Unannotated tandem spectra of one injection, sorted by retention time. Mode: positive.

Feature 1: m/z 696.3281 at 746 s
**weak** 227.125, 301.102, 545.325, 585.255, 605.307, 661.412, 678.509
**strong** 493.262, 511.256, 679.352

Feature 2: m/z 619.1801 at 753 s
**weak** 341.036, 574.112, 610.842
**strong** 148.942, 192.986, 385.080, 533.089, 601.358, 602.340, 610.176

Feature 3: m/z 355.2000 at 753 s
**weak** 179.067, 215.044, 267.156, 285.123, 291.229
**strong** 221.151, 249.146, 319.224, 355.200

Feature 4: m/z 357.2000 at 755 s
**weak** 179.067, 217.041, 287.119, 291.229, 320.227, 321.230, 357.198
**strong** 221.151, 249.145, 319.223

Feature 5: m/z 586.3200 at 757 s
**weak** 107.049, 133.065, 173.096, 285.148, 419.221, 475.247
**strong** 135.080, 191.106, 325.179, 569.289

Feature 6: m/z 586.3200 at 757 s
**weak** 135.075, 173.103, 457.298, 551.327
**strong** 419.276, 475.279, 569.349

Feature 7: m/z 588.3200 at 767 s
**weak** 133.064
**strong** 135.080, 136.083, 285.148, 286.151, 287.154, 325.179, 326.183, 327.185, 571.295

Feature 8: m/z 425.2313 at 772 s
**weak** 133.006, 161.102, 187.078, 233.100, 407.270
**strong** 119.048, 215.062, 275.124, 291.130, 408.349

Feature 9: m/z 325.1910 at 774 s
**weak** 107.032, 173.067, 191.106, 279.203, 281.182, 293.150, 308.215
**strong** 135.013, 269.112, 307.191

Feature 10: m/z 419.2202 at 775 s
**weak** 107.011, 325.177, 349.221, 373.196, 383.170
**strong** 135.038, 345.203, 363.165, 401.218, 402.224

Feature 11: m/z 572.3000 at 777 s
**weak** 133.064, 134.068, 287.154, 326.182, 327.185, 328.188
**strong** 135.080, 136.083, 137.087, 286.151

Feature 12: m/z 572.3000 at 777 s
**strong** 135.010, 136.015, 285.115, 286.109, 287.105, 326.159, 327.161, 328.165, 329.197, 555.390

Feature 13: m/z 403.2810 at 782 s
**weak** 347.148, 357.204, 365.274, 367.250, 375.266, 384.322
**strong** 333.230, 361.254, 385.283, 386.237

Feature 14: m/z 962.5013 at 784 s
**weak** 209.106, 737.485, 810.566, 944.214
**strong** 493.252, 777.419, 945.509

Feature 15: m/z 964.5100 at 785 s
**weak** 209.123, 777.419, 929.588, 946.659
**strong** 493.330, 494.260, 495.350, 778.432, 779.456, 947.589

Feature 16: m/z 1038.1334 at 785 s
**weak** 141.069, 260.084, 337.120, 736.190
**strong** 185.059, 197.071, 233.026, 261.090, 800.155, 864.119

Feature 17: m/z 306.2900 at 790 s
**weak** 118.045, 123.018, 124.021, 256.234, 269.204, 288.299
**strong** 122.037, 257.241, 258.226, 287.237

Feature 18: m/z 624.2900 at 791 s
**weak** 135.001, 229.019, 419.220, 512.248, 606.445, 607.338
**strong** 513.233

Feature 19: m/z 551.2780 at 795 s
**weak** 107.049, 267.137
**strong** 133.064, 135.080, 147.080, 173.096, 175.111, 265.122, 307.169, 551.275

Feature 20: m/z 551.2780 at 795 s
**weak** 267.107, 325.190, 431.251
**strong** 135.037, 159.028, 265.108, 285.151, 327.178, 457.259, 533.327

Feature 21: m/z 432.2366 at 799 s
**weak** 135.080, 173.079, 191.106, 317.244
**strong** 98.984, 119.085, 145.049, 288.292, 361.271, 362.274

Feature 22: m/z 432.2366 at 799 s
**weak** 362.305, 385.213, 386.256, 397.377, 413.501, 423.658
**strong** 288.292, 361.240, 414.292, 415.243

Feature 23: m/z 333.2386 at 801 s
**weak** 249.163, 277.107, 297.213, 303.219, 305.228, 314.261
**strong** 233.118, 263.145, 287.204, 315.202

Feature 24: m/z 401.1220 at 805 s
**weak** 235.086, 311.089, 355.199, 365.206, 371.184
**strong** 201.065, 255.122, 329.152, 345.126, 383.206

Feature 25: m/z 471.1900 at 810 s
**strong** 149.023, 150.026, 217.085, 218.089, 219.091, 235.096, 236.099, 402.126, 403.128, 471.191

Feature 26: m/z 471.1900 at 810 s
**weak** 199.023, 200.033, 237.063, 402.087, 403.095
**strong** 235.052, 236.050, 383.117, 384.106, 385.100

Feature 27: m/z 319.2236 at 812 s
**weak** 151.047, 259.180, 261.143, 263.125, 273.182, 291.210
**strong** 221.123, 249.134, 301.196

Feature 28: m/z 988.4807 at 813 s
**weak** 235.109, 737.346, 926.725, 927.782, 970.675
**strong** 493.304, 519.248, 803.404, 928.667, 971.656

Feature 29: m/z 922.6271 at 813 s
**weak** 133.086
**strong** 227.200

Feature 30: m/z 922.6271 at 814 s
**weak** 359.278, 679.483, 861.541
**strong** 227.111, 905.586

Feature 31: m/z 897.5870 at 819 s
**weak** 121.065, 149.095, 165.090, 175.096
**strong** 131.070, 133.086, 147.080, 177.111, 247.205, 291.231

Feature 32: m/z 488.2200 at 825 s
**weak** 199.075, 384.115, 385.118, 401.122
**strong** 235.096, 236.099, 237.102, 402.125, 403.128, 471.191

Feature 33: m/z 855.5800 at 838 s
**weak** 131.070, 165.091, 177.111
**strong** 121.064, 133.086, 147.080, 247.205, 248.208, 291.231, 292.234

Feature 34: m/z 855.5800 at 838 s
**weak** 291.207, 335.252, 793.693, 839.327
**strong** 794.627, 795.586, 837.653, 838.559

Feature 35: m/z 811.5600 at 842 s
**weak** 184.038, 291.198, 335.230, 353.205, 749.566, 750.590, 795.247
**strong** 751.546, 793.595, 794.529

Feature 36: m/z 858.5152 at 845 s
**weak** 673.648, 796.669, 797.627, 798.588, 839.764
**strong** 840.614, 841.588

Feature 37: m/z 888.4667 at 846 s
**weak** 209.121, 419.221, 569.379, 835.396, 872.109
**strong** 493.263, 703.372, 737.328, 777.416, 871.432

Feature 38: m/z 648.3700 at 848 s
**weak** 137.087, 211.123, 420.219, 494.259, 495.267
**strong** 135.080, 136.084, 209.117, 210.120, 421.227

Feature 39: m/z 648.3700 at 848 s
**weak** 135.014, 136.003, 420.227, 421.239, 445.829, 535.334, 545.935
**strong** 536.333, 537.329, 631.194

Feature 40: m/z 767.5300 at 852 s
**weak** 291.208, 626.586, 706.610, 751.224
**strong** 707.545, 749.604, 750.523

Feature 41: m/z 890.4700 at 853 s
**strong** 493.248, 494.277, 495.282, 705.389, 739.416, 778.509, 779.455, 855.532, 872.650, 873.538

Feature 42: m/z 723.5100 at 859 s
**weak** 662.552, 705.692, 707.208
**strong** 663.499, 706.504

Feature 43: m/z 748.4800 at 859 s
**weak** 185.077, 186.077, 227.200, 228.203, 266.283, 364.260, 385.272, 654.905
**strong** 184.073

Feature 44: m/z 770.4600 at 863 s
**weak** 628.593, 708.572, 709.521, 710.518, 727.483, 735.469
**strong** 184.009, 629.563, 752.513, 753.530

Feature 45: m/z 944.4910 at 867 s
**weak** 759.511
**strong** 475.295, 476.322, 493.259, 494.288, 742.441, 760.440, 778.460, 910.497, 928.558

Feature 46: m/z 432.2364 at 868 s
**weak** 165.047, 317.219, 320.912, 345.214, 362.256, 386.227, 423.163
**strong** 361.263, 414.232, 415.249

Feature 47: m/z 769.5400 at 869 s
**weak** 708.540, 709.542, 753.162
**strong** 628.573, 751.594, 752.528

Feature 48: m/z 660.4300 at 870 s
**weak** 341.065, 575.154
**strong** 149.023, 193.049, 199.075, 217.086, 235.096, 359.075, 401.122, 427.138

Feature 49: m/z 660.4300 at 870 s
**weak** 148.931, 192.996, 198.997, 235.021, 341.019, 643.406
**strong** 427.118, 575.141, 617.414, 642.443

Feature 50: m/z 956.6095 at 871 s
**weak** 117.091, 121.065, 131.070, 133.086, 147.065, 147.080, 165.090
**strong** 103.039, 247.205, 291.231

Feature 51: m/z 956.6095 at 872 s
**weak** 247.133, 279.077, 299.130, 317.184, 335.174, 813.435
**strong** 235.052, 291.184, 896.648, 939.612

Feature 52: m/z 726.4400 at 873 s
**weak** 363.265, 365.234, 366.250, 585.584, 665.541, 666.504, 691.443
**strong** 364.232, 708.542, 709.516

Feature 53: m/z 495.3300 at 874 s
**weak** 457.306, 465.323, 478.305
**strong** 184.017, 184.992, 476.347, 477.336

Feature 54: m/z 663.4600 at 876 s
**strong** 149.023, 150.026, 193.049, 194.053, 199.075, 200.079, 217.086, 218.089, 402.126, 403.128

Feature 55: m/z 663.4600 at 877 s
**weak** 193.015, 235.081, 428.149, 429.196, 575.339, 628.437, 645.366
**strong** 576.219, 577.209, 607.426

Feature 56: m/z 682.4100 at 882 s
**weak** 227.141, 497.413, 622.442
**strong** 664.416, 665.433

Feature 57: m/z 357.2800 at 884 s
**weak** 339.399
**strong** 227.115, 228.123, 340.234

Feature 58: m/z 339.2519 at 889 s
**weak** 151.154, 227.096, 265.226, 293.316, 297.226, 322.319
**strong** 269.114, 283.187, 303.236, 321.251

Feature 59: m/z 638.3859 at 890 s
**weak** 227.150, 577.472, 578.436, 602.507, 603.346, 619.531
**strong** 620.464, 621.406

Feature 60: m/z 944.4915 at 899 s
**weak** 493.363, 569.384, 623.433, 643.466, 741.450, 759.483, 777.439, 815.468, 909.581
**strong** 927.501

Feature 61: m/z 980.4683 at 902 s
**weak** 227.090, 577.677, 737.352, 945.760, 962.669
**strong** 493.281, 511.241, 777.465, 795.405, 963.567

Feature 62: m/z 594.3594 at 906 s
**weak** 184.076, 352.383, 521.359, 534.386, 558.596, 559.419, 564.344, 585.602
**strong** 576.489, 577.405

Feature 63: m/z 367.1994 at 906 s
**weak** 233.150, 269.127, 279.156, 303.229, 315.133, 339.205
**strong** 261.146, 297.122, 331.224, 367.200

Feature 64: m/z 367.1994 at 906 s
**weak** 311.154, 332.105, 339.188, 348.281, 350.276
**strong** 297.114, 331.213, 349.271

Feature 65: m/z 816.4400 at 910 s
**weak** 107.049, 137.087, 184.073, 325.180, 326.183, 419.221, 421.227
**strong** 135.080, 136.084, 420.225

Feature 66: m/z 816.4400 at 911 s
**weak** 419.243, 420.239, 421.247, 703.464, 706.015, 799.500
**strong** 704.456, 705.392

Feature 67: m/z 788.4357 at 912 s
**weak** 375.171, 393.172, 419.187, 603.533, 619.355, 659.430, 754.102
**strong** 184.011, 677.385, 753.386

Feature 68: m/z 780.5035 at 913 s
**weak** 247.182, 279.095, 335.221, 637.365, 719.523, 762.718
**strong** 235.076, 291.228, 720.538, 763.539

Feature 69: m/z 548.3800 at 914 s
**weak** 407.283, 425.297, 513.388, 530.471
**strong** 505.281, 531.402

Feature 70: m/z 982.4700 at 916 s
**weak** 229.076, 778.411, 965.594
**strong** 493.225, 494.244, 513.255, 777.420, 779.473, 796.479, 797.381

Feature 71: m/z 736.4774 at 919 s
**weak** 235.079, 247.175, 279.082, 291.203, 335.234, 593.337, 675.529, 720.130
**strong** 676.515, 719.522

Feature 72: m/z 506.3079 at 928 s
**weak** 265.164, 325.046, 407.211, 487.521, 488.471
**strong** 489.350

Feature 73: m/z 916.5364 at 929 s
**weak** 107.026, 121.065, 133.086, 147.080, 151.052, 165.091, 195.041
**strong** 151.015, 247.205, 291.231

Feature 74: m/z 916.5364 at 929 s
**weak** 239.051, 247.199, 317.260, 773.378, 898.536
**strong** 283.012, 291.165, 327.037, 335.198, 899.517

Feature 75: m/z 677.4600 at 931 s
**weak** 131.070, 209.117, 273.221
**strong** 121.065, 133.086, 147.080, 165.091, 177.112, 247.205, 291.231

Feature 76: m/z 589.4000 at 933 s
**weak** 147.080, 529.371
**strong** 121.065, 133.086, 165.091, 177.112, 209.117, 247.205, 291.231, 403.231

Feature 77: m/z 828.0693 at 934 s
**weak** 628.584
**strong** 339.960, 453.998, 811.049

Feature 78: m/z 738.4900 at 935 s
**weak** 235.070, 236.073, 237.175, 291.206, 292.226, 293.211, 336.233, 595.342, 720.596
**strong** 721.524

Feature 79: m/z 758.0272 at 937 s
**weak** 92.857, 143.904, 167.985, 215.860, 409.810, 483.888, 531.887, 645.423
**strong** 184.073, 340.004

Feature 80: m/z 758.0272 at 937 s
**weak** 281.038, 503.124, 572.108, 722.457, 739.422, 745.502
**strong** 184.007, 339.952, 740.711, 741.386

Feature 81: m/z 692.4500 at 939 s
**weak** 235.095, 279.099, 291.208, 305.215, 335.235, 549.315, 631.505, 632.495, 676.179
**strong** 675.472

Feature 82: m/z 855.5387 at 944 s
**strong** 296.187, 440.369, 484.378, 528.416, 572.446, 616.484, 704.541, 748.559, 764.564, 837.635

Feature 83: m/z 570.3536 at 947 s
**weak** 184.894, 511.257, 553.436, 561.651
**strong** 184.021, 552.355

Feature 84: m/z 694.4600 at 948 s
**weak** 105.043, 121.065, 147.065, 247.205, 248.209, 291.232, 292.235, 293.238
**strong** 103.039, 104.042

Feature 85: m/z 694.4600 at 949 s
**weak** 235.043, 236.057, 291.178, 292.170, 293.179, 335.218, 336.224, 551.299, 676.573
**strong** 677.461

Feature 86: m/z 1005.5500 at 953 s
**weak** 819.589, 987.524
**strong** 493.283, 494.359, 535.395, 536.366, 777.513, 778.447, 820.481, 988.608

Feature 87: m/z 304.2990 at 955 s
**weak** 91.054, 122.081, 212.237, 256.263
**strong** 304.302

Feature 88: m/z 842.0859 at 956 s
**weak** 486.065
**strong** 339.991, 468.039, 825.071

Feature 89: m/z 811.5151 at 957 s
**strong** 296.161, 340.199, 440.331, 484.362, 528.419, 572.414, 660.490, 677.433, 720.529, 794.529

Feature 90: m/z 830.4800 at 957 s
**weak** 109.023, 121.065, 133.085, 147.080, 165.090, 292.233
**strong** 151.015, 153.012, 247.205, 291.231

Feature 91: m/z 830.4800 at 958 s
**strong** 247.121, 283.013, 285.035, 291.181, 292.171, 329.145, 335.191, 687.330, 812.508, 813.480

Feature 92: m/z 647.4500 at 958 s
**weak** 191.033, 247.171, 279.104
**strong** 235.086, 291.204, 335.222, 505.297, 587.436, 630.426, 631.458

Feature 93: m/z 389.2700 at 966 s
**weak** 131.029, 157.043, 171.103, 351.207, 352.223, 371.231
**strong** 103.030, 203.158, 269.231, 353.200

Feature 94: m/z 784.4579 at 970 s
**weak** 121.065, 133.086, 147.080, 151.051, 165.091, 184.073, 195.041
**strong** 151.015, 247.205, 291.231

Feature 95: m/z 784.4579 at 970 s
**weak** 194.985, 238.981, 371.166
**strong** 247.172, 283.023, 291.187, 327.069, 335.239, 641.289, 767.450

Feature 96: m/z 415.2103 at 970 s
**weak** 126.954, 132.984, 247.033, 277.066, 279.062, 369.175, 397.234
**strong** 119.025, 295.045, 398.270

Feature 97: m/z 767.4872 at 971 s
**strong** 296.166, 340.208, 440.324, 471.306, 484.374, 528.403, 572.418, 616.442, 676.483, 750.503

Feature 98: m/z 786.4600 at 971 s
**strong** 184.020, 247.143, 283.078, 285.042, 291.186, 329.150, 335.211, 643.305, 768.541, 769.459

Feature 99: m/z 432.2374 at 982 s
**weak** 171.101, 233.151, 280.196, 299.313, 315.228, 317.245, 331.223
**strong** 279.192, 361.270, 362.273

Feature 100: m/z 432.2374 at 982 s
**weak** 255.169, 305.298, 317.238, 320.894, 413.322
**strong** 279.159, 361.242, 362.226, 414.186, 415.202

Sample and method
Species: Homo sapiens
Instrument: LTQ Orbitrap Velos
Preparation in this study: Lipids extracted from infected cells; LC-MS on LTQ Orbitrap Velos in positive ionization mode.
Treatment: icSARS-CoV delta ORF6 mutant infection
Material: cells
Time: 48 h post-infection
Strain: 2B4
Dose: MOI 5
Method: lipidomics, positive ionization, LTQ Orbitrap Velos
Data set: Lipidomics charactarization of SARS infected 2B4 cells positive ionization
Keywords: proteomics
